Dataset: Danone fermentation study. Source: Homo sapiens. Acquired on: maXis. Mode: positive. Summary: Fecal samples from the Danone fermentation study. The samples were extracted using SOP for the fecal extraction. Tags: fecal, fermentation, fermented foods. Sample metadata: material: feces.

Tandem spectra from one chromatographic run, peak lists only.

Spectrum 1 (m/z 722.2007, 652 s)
117.0906:63 175.1348:100 244.1709:63 305.8737:57 389.2531:53 409.2679:56 438.2864:72 438.7915:63 447.2921:63 467.3107:84 496.3319:87 505.3315:84 554.3748:48 563.3731:56 583.3944:50 621.4206:91 679.4572:68 685.4333:61

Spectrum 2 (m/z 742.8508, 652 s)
81.0704:27 87.0422:100 157.1225:42 227.1333:27 430.9138:30 443.2560:27 677.6576:27 697.5677:32 701.0461:40 725.0424:38 725.5014:92 725.8409:40 726.1771:61 738.3749:27 740.1745:58 740.5131:42 740.7398:27 740.8616:50

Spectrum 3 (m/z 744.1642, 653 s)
81.0303:6 87.0444:7 159.1440:7 226.9507:6 255.1611:6 319.2157:6 337.0991:6 365.1305:8 725.5005:62 725.8338:64 726.1680:27 726.5048:6 740.1657:9 740.5068:15 741.2122:6 741.8656:6 742.5083:33 744.1652:100

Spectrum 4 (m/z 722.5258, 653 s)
87.0431:56 99.0794:51 117.0905:84 175.1339:66 186.1267:57 215.1490:52 305.8753:57 325.2229:100 380.7503:53 389.2541:78 438.2853:75 467.3064:77 496.8328:59 525.3565:64 563.3770:84 621.4262:76 679.4577:92 685.4368:84

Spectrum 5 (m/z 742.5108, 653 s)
87.0422:69 203.1292:51 275.1476:33 337.0984:38 389.2545:39 533.3278:36 701.4910:31 725.5035:50 725.8346:100 726.1564:28 738.5123:29 739.0164:47 740.1746:44 740.4841:51 740.5305:53 740.8538:89 740.9885:30 742.5037:69

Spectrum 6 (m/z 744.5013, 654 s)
81.0334:7 87.0448:40 186.1239:6 226.9497:8 257.1639:8 287.1830:6 337.1019:11 466.7989:6 725.1508:7 725.4966:68 725.8345:54 725.9197:6 726.1618:31 726.4935:15 741.1841:9 742.5165:44 742.8465:24 744.5007:100

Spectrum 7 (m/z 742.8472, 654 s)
81.0287:37 87.0444:33 158.9659:25 229.1447:26 257.1642:21 337.1043:29 445.2809:28 458.3260:21 676.6132:20 725.4987:100 725.8346:59 726.1559:34 739.0226:23 739.1989:20 740.1857:34 740.5056:47 741.1870:28 742.8458:55

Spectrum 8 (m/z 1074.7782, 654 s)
81.0328:11 117.0899:14 226.9547:10 447.2913:12 505.3397:26 621.4274:10 656.5045:11 679.4568:17 737.5015:18 795.5439:16 796.5490:15 812.8505:11 913.6355:11 969.6723:14 1025.6797:13 1040.6387:11 1071.7883:12 1074.7772:100

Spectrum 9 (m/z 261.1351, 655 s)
90.9741:8 100.1034:6 139.0743:5 161.0953:4 168.0852:5 177.1286:5 261.1312:100

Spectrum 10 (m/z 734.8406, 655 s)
87.0438:49 90.9762:27 117.0929:38 158.9653:31 206.1574:27 226.9565:36 337.1072:25 365.1437:31 438.7850:34 445.2731:22 467.3061:28 530.3505:29 566.7277:31 689.4423:57 690.3984:26 731.1487:46 731.4926:100 732.4847:35

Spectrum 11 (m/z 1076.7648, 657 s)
157.1069:4 389.2663:2 447.2991:2 506.3306:2 563.3662:2 621.4169:2 622.4107:3 679.4628:5 737.5195:5 795.5429:7 796.5545:4 911.6254:3 969.6699:5 1073.7622:3 1074.2684:15 1074.7025:3 1074.7814:15 1076.7529:100

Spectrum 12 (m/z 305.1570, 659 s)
82.9441:4 113.0577:4 212.2436:8 237.0743:3 245.0388:3 262.8292:2 269.1754:4 302.0876:2 302.9279:3 303.1530:6 303.2840:2 305.1566:100

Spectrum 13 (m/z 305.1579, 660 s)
90.9770:4 91.0532:2 93.8841:2 153.8177:3 154.0478:2 158.9624:2 164.9252:2 200.9649:2 212.2408:3 228.0509:2 235.0605:2 305.1568:100

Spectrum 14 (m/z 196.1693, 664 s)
83.0881:2 98.9842:6 99.0780:3 113.0997:3 125.0971:2 125.9642:2 131.9505:3 137.1326:4 154.1599:7 154.9064:4 155.1405:13 172.9143:7 172.9742:7 173.9166:3 182.9076:5 188.0705:3 190.9287:12 196.1712:100

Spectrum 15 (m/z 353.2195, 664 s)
124.0852:10 148.0867:12 149.0884:4 189.1162:4 213.1148:3 230.1033:3 230.1405:100 231.1426:12 254.1423:4 255.9059:4 270.8943:6 295.1826:3 306.3762:3 311.8502:3 329.9237:3 337.8046:3 340.3677:3 353.2220:8

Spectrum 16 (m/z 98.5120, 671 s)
74.9564:4 77.9989:8 79.9406:2 80.9695:4 87.0039:100 88.0041:6 89.0042:4 89.9649:3 90.9455:4 95.0106:11 95.9763:5 96.0095:90 97.0097:11

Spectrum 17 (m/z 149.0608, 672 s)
98.9802:3 105.0372:9 110.0822:3 113.9676:4 116.9955:3 118.9430:2 123.9635:2 124.9741:8 126.9300:2 126.9725:19 127.9744:3 131.9746:3 136.9685:2 138.9526:2 140.9530:8 142.9892:3 144.9847:12 149.0598:100

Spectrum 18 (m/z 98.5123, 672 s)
78.0002:6 78.9989:3 86.0072:5 86.9778:3 87.0046:84 87.0875:3 88.0033:8 88.9553:7 90.9465:10 95.0123:9 96.0093:100 97.0076:12

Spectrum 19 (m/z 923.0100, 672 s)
229.9240:6 245.9367:13 247.9338:19 250.9165:11 319.9338:5 321.9270:15 341.9346:8 433.9473:8 451.9510:6 453.9509:9 545.9614:8 563.9589:7 565.9622:22 657.9586:7 677.9718:38 678.9745:7 789.9905:56 923.0140:100

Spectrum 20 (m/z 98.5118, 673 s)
77.9998:10 86.0065:4 86.8778:5 87.0047:95 88.0066:11 88.0721:4 90.9479:12 96.0093:100 97.0105:15

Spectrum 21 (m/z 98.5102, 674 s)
77.9968:7 80.9721:4 86.0067:4 87.0038:100 88.0039:5 90.9462:11 96.0098:80

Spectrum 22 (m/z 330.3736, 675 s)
149.0593:100 190.8718:8 208.8824:7 226.8961:7 232.8696:8 249.8712:5 250.8775:7 254.8830:5 256.9378:5 266.9037:5 268.8895:14 282.8827:12 286.8764:6 286.8969:5 303.3781:6 306.8625:5 310.3378:5 318.8940:4

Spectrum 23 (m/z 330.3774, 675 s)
149.0604:100 150.0617:7 170.9127:6 188.9256:6 226.8924:6 250.8811:8 264.8711:10 267.8719:5 268.8888:17 282.8419:5 282.8854:17 283.8824:4 286.9021:6 289.9820:4 296.8730:7 302.8728:8 305.8945:7 309.8933:4

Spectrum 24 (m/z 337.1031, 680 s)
98.9847:6 150.9834:1 170.9186:1 209.0273:2 213.8475:1 242.8695:3 250.8808:6 258.9745:2 268.8837:3 274.8952:2 285.8936:3 288.8914:2 312.8344:8 312.8692:2 314.8834:3 321.3791:2 330.8464:21 337.1050:100

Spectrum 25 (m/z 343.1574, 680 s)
105.0340:24 149.0554:3 163.0756:100 164.0798:23 195.0184:3 229.8694:2 238.8580:2 238.9272:5 270.8663:2 277.0906:2 302.8924:3 307.2739:3 312.2203:3 318.8591:4 328.3420:2 336.8372:3 338.9580:4 341.2747:3

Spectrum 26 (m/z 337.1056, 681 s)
98.9854:6 158.0205:1 178.9461:1 232.8647:2 242.8730:1 248.9005:1 250.8837:2 268.8870:3 270.9284:2 278.0101:1 285.8983:2 296.8691:2 312.8360:6 313.3396:1 314.8740:2 317.0040:1 330.8461:17 337.1041:100

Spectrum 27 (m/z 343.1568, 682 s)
105.0331:41 162.9595:4 163.0750:100 164.0696:9 242.9104:4 260.8510:5 277.8694:5 288.3270:5 300.8877:4 303.8383:5 304.7991:5 308.8783:5 310.3731:4 311.0552:4 318.8974:10 323.8892:5 331.8580:4 336.9176:4

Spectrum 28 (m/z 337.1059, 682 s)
98.9832:4 105.0341:1 201.0251:2 232.8708:2 242.8671:2 250.9800:1 253.0163:1 264.8708:1 268.8904:3 272.1733:1 305.8069:1 308.8955:2 312.8358:3 312.8729:2 314.8683:1 317.8940:1 330.8484:15 337.1043:100

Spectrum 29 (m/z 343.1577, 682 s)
105.0336:31 107.0366:4 130.1279:4 131.9595:4 163.0759:100 164.0805:13 183.9207:4 218.8593:4 256.9151:4 268.3331:4 269.3310:4 274.8554:4 285.0273:4 287.8664:8 289.8586:6 300.8818:11 315.9118:5 330.3514:5

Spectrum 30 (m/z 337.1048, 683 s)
98.9831:4 151.0952:2 170.9170:1 232.8715:1 243.8510:1 250.8797:1 268.8939:2 270.8963:1 288.8790:2 291.1305:1 300.8632:1 302.8751:1 305.2297:1 312.8376:4 314.8712:2 320.8640:1 330.8456:12 337.1035:100

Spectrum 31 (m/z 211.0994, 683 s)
105.0119:4 105.0329:51 123.0775:6 129.0921:4 145.0141:5 149.0595:100 150.0570:8 169.1224:4 179.0446:5 184.9366:6 187.1027:6 188.9270:15 191.9449:4 193.9293:9 202.0151:6 204.9754:5 206.9117:5 206.9398:5

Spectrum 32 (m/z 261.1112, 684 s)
98.9881:9 105.0365:14 145.0035:7 172.9395:7 209.1188:7 209.8780:10 213.9860:12 222.9277:10 236.9260:9 238.8580:7 238.8829:7 238.9407:9 239.9939:8 242.8434:8 249.0253:9 249.0474:11 258.9172:12 261.1087:100

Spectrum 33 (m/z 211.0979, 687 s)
97.9701:4 105.0320:28 106.0330:3 149.0595:100 150.0630:4 151.0638:3 170.9149:16 175.0987:4 181.9491:4 187.9122:4 188.9232:13 190.9016:3 190.9247:3 193.9345:12 195.0988:6 195.1262:3 201.9286:4 206.9350:4

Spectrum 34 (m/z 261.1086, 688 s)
109.0654:13 118.9310:6 118.9449:8 167.1399:7 191.0503:7 191.1129:6 227.1573:7 236.9102:5 238.9281:13 258.9196:8 261.1118:100

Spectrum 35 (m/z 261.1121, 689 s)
105.0446:6 140.1159:6 154.9481:11 168.9192:6 178.9533:5 182.1305:7 188.9287:5 189.1342:13 207.0090:7 208.9749:5 218.9419:7 219.1770:8 219.9337:5 225.1443:8 231.9081:7 238.8287:6 238.9348:5 261.1093:100

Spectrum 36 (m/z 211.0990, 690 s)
77.0383:4 99.1223:6 105.0336:22 129.9327:3 147.1177:4 149.0602:100 150.0650:16 151.0369:3 163.0698:5 165.0233:3 177.1131:3 181.9581:5 188.9255:4 193.9313:19 200.0471:4 204.9736:3 208.9437:6 211.1009:9

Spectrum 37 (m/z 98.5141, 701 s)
77.9995:12 87.0041:88 88.0039:10 88.9495:9 90.9467:20 95.9860:16 96.0082:100 97.0107:6

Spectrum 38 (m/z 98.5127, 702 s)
77.9997:22 86.0060:20 87.0041:100

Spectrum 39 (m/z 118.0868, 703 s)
105.5213:10 118.0855:100

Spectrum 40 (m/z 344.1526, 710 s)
105.0352:18 163.0394:3 163.0762:100 164.0773:12 219.7895:2 232.9370:2 279.8777:2 288.0707:3 299.9687:2 315.0761:2 326.8842:3

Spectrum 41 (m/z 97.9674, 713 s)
87.0047:100 96.0078:66

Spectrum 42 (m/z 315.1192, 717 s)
105.0330:11 149.0599:100 150.0627:12

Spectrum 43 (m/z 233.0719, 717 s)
105.0336:100 141.9547:32 153.0176:45 168.9270:53 170.9177:28 188.9268:33 191.9338:39 193.9339:25 197.0112:55 199.0083:37 209.0605:60 210.9271:33 210.9468:40 211.0218:25 211.9389:99 217.9602:49 218.0862:44 230.8746:37

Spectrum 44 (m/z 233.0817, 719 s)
100.9883:3 105.0339:12 136.9785:5 150.9908:5 165.0781:3 169.9269:4 170.9164:3 172.9571:2 187.1074:3 200.0775:3 204.0879:4 208.9357:3 209.0672:9 209.9297:2 211.9445:3 218.0644:4 219.9251:2 233.0793:100

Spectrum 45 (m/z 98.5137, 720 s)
74.9548:19 86.0035:8 87.0029:64 95.0100:21 96.0086:100

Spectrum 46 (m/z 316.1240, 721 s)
105.0330:12 149.0601:100 150.0612:12

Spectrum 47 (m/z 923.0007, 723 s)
229.9190:4 247.9340:20 250.9123:8 319.9332:6 321.9280:12 341.9352:4 433.9418:7 451.9432:4 453.9483:8 545.9490:5 563.9641:5 565.9644:18 657.9678:6 677.9750:28 678.9720:5 789.9916:47 790.9937:10 923.0131:100

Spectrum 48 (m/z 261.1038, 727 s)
149.0961:41 175.0402:65 183.1039:33 197.0096:67 207.1381:45 219.9346:57 234.9262:45 239.9132:100 240.8768:39

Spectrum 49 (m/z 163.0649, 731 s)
77.0401:8 105.0342:100 106.0361:19 138.9568:9

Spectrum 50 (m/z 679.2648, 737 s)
127.9385:8 225.0385:7 286.2076:6 337.0987:24 338.1116:22 348.8143:6 358.8267:6 365.1331:100 366.1328:20 367.1373:7 449.6671:6 467.0084:7 471.8182:7 556.6650:6 559.8328:6 563.3915:7 646.5570:8 660.5338:7

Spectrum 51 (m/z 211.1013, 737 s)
93.0669:5 105.0340:26 116.0102:5 124.1172:4 132.0896:4 137.0672:9 143.9943:4 149.0597:100 150.0613:12 158.9745:6 160.9876:4 177.1122:5 184.1232:5 188.9209:6

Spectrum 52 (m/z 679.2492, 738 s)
105.0345:6 165.0724:6 331.2940:5 337.1051:43 338.1082:27 339.1118:5 365.1372:100 365.4105:8 366.1414:24 424.9182:8 448.7581:5 482.0824:5 523.4562:5 557.8929:5 584.1751:5 591.8768:8 630.6703:5 632.6101:5

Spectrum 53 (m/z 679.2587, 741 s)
149.0572:4 151.9893:4 164.0782:4 321.2057:4 337.1032:45 352.8346:4 364.9997:5 365.1393:100 366.0725:4 366.1394:22 474.9572:4 498.9979:5 541.9078:5 572.9280:8 573.9560:5 574.9890:5 577.7945:4 667.4476:4

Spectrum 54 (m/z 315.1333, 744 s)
105.0328:11 149.0600:100 150.0617:11

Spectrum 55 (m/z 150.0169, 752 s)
82.1012:12 90.9487:9 95.0477:17 99.0024:9 105.0329:100 106.0367:8 122.0193:11 131.9738:9 132.0015:14

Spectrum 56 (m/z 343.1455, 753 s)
81.0349:2 105.0339:18 106.0368:2 149.0608:5 154.9338:2 163.0754:100 164.0779:15 237.9601:2 238.9998:3 283.0453:4 283.2726:3 285.0690:2 297.8853:3 300.8836:3 313.1474:3 317.2036:4 318.3645:3 328.8711:3

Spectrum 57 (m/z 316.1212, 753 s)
105.0316:15 149.0603:100 150.0626:10

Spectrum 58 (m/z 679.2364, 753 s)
337.1052:66 338.1073:13 339.1105:5 365.0764:7 365.1346:100 366.1423:15 366.1703:7 366.9179:5 367.1239:4 425.0281:6 426.2099:5 440.9534:5 442.9394:4 527.2196:6 566.3177:6 573.0649:5 602.6993:5 610.4635:6

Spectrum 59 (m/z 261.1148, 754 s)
125.0586:65 132.0030:52 183.0064:46 190.8917:42 213.9849:71 218.8747:58 225.9757:46 227.1572:48 231.9465:60 233.9236:38 234.8621:54 236.9612:67 254.9557:38 256.9447:100

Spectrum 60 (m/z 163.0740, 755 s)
77.0386:6 105.0159:6 105.0338:39 106.0368:7 115.1101:4 117.0567:7 121.0574:8 147.0846:6 163.0748:100

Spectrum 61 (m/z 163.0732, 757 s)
99.0412:8 105.0342:100 106.0380:10 106.8513:5 116.9668:6 117.9775:12 131.9673:8 139.9821:10 145.0944:9 163.0745:83

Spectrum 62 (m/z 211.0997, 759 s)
84.9597:5 105.0335:57 123.0462:8 137.0793:5 142.0562:11 143.9977:6 149.0609:100 150.0251:6 150.0647:6 184.1255:7 188.9244:7 193.9241:6 200.0125:7 206.9317:7

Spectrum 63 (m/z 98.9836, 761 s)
86.9533:8 87.0041:8 95.9902:5 96.0066:15 98.9840:100

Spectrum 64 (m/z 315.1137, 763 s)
105.0329:10 149.0597:100 150.0637:13

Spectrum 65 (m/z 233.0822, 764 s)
105.0340:12 158.9958:3 182.0708:4 196.0702:5 197.0103:11 197.9178:3 204.0568:5 206.9209:5 210.8804:4 211.9401:5 215.0221:4 233.0790:100

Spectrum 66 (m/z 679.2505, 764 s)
163.0527:4 163.0768:6 286.0725:4 307.9804:4 337.1062:44 338.1026:6 363.1308:5 365.0622:5 365.0951:8 365.1347:100 366.1389:21 391.9604:4 476.4112:5 491.0985:6 499.3031:4 569.6611:5 618.1570:5 622.8640:4

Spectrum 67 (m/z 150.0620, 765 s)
80.9932:8 85.9426:11 105.0336:100 106.0343:11 110.0110:8 128.0179:16 132.0035:9 138.0647:12 140.9829:9 150.0633:90

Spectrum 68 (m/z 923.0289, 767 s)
229.9197:13 247.9326:23 249.9305:9 250.9138:12 256.9698:9 319.9327:15 321.9261:14 341.9370:9 433.9441:15 451.9536:12 453.9489:22 454.9305:9 545.9588:12 565.9645:35 677.9785:68 678.9751:19 789.9896:100 790.9966:25

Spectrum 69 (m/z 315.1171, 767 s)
105.0345:11 149.0597:100 150.0626:10

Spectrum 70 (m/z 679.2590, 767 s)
149.0681:5 270.8968:4 285.0663:4 330.8493:5 337.1038:45 338.1097:21 365.1338:100 366.1385:25 421.8268:4 433.9138:4 438.9090:7 444.8511:5 467.0672:4 525.9481:7 573.8837:6 586.0141:5 597.8016:5 615.8467:5

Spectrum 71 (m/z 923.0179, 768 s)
229.9238:5 245.9394:5 247.9321:19 250.9112:6 319.9341:5 321.9317:15 339.9421:5 433.9427:7 453.9487:7 454.9408:6 545.9539:8 563.9625:6 565.9615:12 677.9749:42 678.9722:7 789.9914:49 790.9897:7 923.0144:100

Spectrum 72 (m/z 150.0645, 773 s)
77.0396:13 104.0060:7 105.0326:100 105.9635:9 106.0364:18 108.9898:7 115.9669:8 122.0120:8 128.0184:7 132.0039:9 140.9515:9 150.0614:67

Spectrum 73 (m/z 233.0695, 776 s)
105.0338:100 106.0391:20 137.0941:18 169.9326:19 188.9249:17 190.9825:14 193.9781:13 196.9731:18 197.0121:35 209.0630:41 211.9410:14 215.0249:21 218.0456:29

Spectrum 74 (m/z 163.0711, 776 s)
105.0339:72 130.0112:9 137.0136:6 139.9814:16 141.9378:6 145.0674:9 163.0750:100

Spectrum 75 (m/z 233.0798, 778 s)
83.0837:5 84.9614:8 105.0318:23 152.9866:6 178.9207:5 187.9355:7 193.9241:4 209.0674:13 209.8612:4 209.9541:7 214.9911:6 215.0237:11 228.9601:4 233.0800:100

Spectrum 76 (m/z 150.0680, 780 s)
95.0475:11 105.0318:83 106.0356:34 118.0384:13 128.0167:10 150.0642:100
